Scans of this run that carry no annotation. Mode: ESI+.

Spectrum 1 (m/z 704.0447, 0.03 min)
644.010,100.0;645.009,13.2;602.021,3.9;685.978,3.9

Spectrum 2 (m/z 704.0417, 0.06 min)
644.011,100.0;645.017,13.5;602.042,4.8;685.997,4.1;646.007,4.1

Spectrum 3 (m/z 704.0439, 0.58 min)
644.009,100.0;602.024,15.5;645.013,9.6;603.028,4.5

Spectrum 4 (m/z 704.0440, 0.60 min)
644.009,100.0;645.017,20.7;602.031,6.1;582.031,4.5

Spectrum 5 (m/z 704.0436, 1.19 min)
644.010,100.0;645.011,15.9;602.010,5.3

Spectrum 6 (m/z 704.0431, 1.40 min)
644.009,100.0;645.012,16.2;602.022,6.0;646.021,5.3;84.909,4.1

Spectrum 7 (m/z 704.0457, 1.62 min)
644.009,100.0;645.015,13.6;602.028,7.8;646.003,3.6

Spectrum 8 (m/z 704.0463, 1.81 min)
644.008,100.0;645.015,12.4;602.013,9.1;646.008,5.0

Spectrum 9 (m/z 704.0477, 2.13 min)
644.007,100.0;645.023,14.6;602.017,5.3

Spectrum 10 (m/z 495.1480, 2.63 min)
495.148,100.0;375.198,18.6;376.210,3.2;415.194,3.0;492.156,1.7;239.083,1.7;142.938,1.6

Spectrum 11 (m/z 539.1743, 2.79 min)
539.175,100.0;419.226,14.1;420.228,3.7;459.221,1.1

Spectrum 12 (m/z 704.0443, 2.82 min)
644.012,100.0;645.013,11.2;602.028,4.4

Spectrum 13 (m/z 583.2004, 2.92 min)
583.201,100.0;463.253,10.7;464.257,2.5;483.259,1.3;481.267,0.8

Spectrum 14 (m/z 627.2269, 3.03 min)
627.227,100.0;624.033,16.0;507.281,6.9;625.044,3.0;527.294,1.8;508.295,1.6;542.015,1.6

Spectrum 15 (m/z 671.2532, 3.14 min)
671.254,100.0;551.311,2.2;552.303,2.0;591.297,1.9;262.923,1.8

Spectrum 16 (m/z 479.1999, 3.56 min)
479.201,100.0;428.235,31.5;207.054,6.3;429.234,6.2;428.735,5.6;427.718,5.3

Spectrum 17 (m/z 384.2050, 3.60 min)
384.205,100.0;384.703,64.0

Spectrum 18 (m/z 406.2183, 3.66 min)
406.219,100.0;207.055,3.1;403.213,2.8

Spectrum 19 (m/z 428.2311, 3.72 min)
428.232,100.0;426.730,3.7;425.221,3.6;133.083,3.2

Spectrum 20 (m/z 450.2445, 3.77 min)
450.245,100.0;447.236,3.6;133.088,3.0;89.059,2.6

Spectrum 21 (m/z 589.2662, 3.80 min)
589.264,100.0;538.295,22.3;538.797,11.5;546.280,6.7;586.250,6.7;529.295,5.5;587.257,5.0;539.300,3.4;587.761,3.4;586.762,3.1;233.070,2.6;539.800,2.3;525.270,2.0

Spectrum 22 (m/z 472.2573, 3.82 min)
472.257,100.0;469.751,5.0;469.257,2.6;133.087,2.5

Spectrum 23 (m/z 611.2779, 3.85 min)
611.279,100.0;560.812,14.1;560.299,14.0;608.761,8.9;568.290,6.8;608.270,6.8;551.297,5.4;561.319,3.8;568.793,3.7

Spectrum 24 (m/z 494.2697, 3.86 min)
494.271,100.0;491.268,3.0;262.125,0.7;89.063,0.6

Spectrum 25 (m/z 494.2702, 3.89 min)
494.270,100.0;355.043,9.7;492.767,8.7;349.018,5.6

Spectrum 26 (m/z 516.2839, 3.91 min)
516.284,100.0;89.060,1.6;513.780,1.6;333.069,1.1;133.086,1.0;120.082,0.9;385.036,0.8;513.288,0.8

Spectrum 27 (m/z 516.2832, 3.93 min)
516.283,100.0;514.721,6.9;133.086,4.2

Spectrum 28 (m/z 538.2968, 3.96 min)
538.296,100.0;144.076,1.9;177.111,1.4;535.290,1.3;240.112,1.3;133.086,1.2;536.785,1.1;535.789,1.1;221.140,1.0;89.058,0.9

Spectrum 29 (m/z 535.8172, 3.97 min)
89.061,100.0;133.087,81.0;533.786,54.9

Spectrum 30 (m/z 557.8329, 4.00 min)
144.076,100.0;535.289,58.3;177.116,51.0;133.085,46.9

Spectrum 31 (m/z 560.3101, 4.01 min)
560.311,100.0;133.088,10.5

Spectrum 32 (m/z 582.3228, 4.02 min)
582.323,100.0;133.087,1.6;579.817,1.2;579.321,1.1;144.077,0.5;166.090,0.5

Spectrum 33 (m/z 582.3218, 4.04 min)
582.321,100.0;479.250,1.8;177.109,1.7;579.819,1.7

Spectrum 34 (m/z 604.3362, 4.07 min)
604.335,100.0;133.085,1.1;89.060,1.1

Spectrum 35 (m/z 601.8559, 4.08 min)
133.086,100.0;177.111,73.6;89.060,66.4

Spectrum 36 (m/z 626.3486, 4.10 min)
623.033,100.0;626.349,89.9;624.035,29.8;541.008,9.4;622.030,3.9;559.028,3.2;478.990,3.1;540.002,2.8;415.978,2.6;393.971,2.5;476.999,2.2;331.954,2.1;477.991,2.0;89.060,1.9;394.968,1.7;542.014,1.6;395.968,1.5;456.981,1.5;414.981,1.4;311.947,1.4;455.990,1.4;416.968,1.3;144.078,1.2;245.938,1.1;371.967,1.1;289.946,1.1;480.004,1.1;166.089,1.0

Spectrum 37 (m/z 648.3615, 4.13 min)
648.360,100.0;133.090,2.4;337.105,1.6;645.836,1.6;144.076,1.6

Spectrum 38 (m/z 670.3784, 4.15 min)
670.378,100.0;622.027,4.9;89.060,2.9;221.138,2.6;133.084,2.2;188.104,1.9;144.079,1.6

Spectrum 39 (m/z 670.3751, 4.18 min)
670.373,100.0;622.035,12.2;133.084,4.9;177.112,4.4

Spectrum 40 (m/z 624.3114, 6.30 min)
622.029,100.0;540.007,10.4;477.991,3.9;558.016,3.7;393.973,2.4;475.994,2.3;455.989,2.2;415.974,1.7;541.009,1.5;413.977,1.5;331.954,1.4

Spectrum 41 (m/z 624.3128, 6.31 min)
622.029,100.0;540.007,11.3;477.989,4.6;558.019,3.9;475.993,3.0;393.970,2.5;455.989,2.5;415.972,1.6;413.977,1.5;541.010,1.4;331.956,1.3;351.959,1.3;289.944,1.1

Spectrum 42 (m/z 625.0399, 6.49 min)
622.029,100.0;623.031,20.8;540.006,11.3;477.989,5.1;558.017,3.8;475.995,2.2;393.970,2.1;455.987,2.1;415.973,2.0;541.014,1.6;413.978,1.5;351.960,1.2

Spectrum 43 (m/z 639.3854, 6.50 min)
639.382,100.0;133.088,4.7

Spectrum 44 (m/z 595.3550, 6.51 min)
595.355,100.0;133.087,3.5

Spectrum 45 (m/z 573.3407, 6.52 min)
573.340,100.0;571.330,4.3;570.840,4.1

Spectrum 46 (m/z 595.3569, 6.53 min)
595.356,100.0;133.088,5.6;592.347,3.6;296.079,3.5;262.924,2.6

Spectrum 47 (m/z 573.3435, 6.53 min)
573.343,100.0;177.112,2.9;191.106,2.6;89.058,2.6

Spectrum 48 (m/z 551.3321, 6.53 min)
551.330,100.0;133.082,6.5

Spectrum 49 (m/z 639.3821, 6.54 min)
639.381,100.0;636.392,3.7;133.087,2.8

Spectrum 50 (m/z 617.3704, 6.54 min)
540.009,100.0;617.370,99.6;477.989,50.5;558.021,27.7;475.995,26.7;455.986,25.4;393.973,23.7;413.977,16.6;415.972,16.3;331.954,14.4;351.960,9.4;353.953,8.4;289.944,8.3;333.954,7.5;133.086,7.1;186.961,6.7;269.938,5.8;457.988,5.2;373.960,5.2;478.969,5.2;391.976,4.8;291.934,4.7;290.006,4.6;354.936,4.5;614.862,4.0;329.958,3.8;274.937,3.7;349.966,3.5

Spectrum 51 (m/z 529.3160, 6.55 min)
529.316,100.0;486.763,4.0;271.153,3.3;147.079,3.3

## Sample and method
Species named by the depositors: Homo sapiens
Mass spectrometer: maXis
Method: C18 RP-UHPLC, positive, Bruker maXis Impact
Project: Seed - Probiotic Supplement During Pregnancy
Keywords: vaginal swabs, rectal swabs, urine, probiotic, pregnant
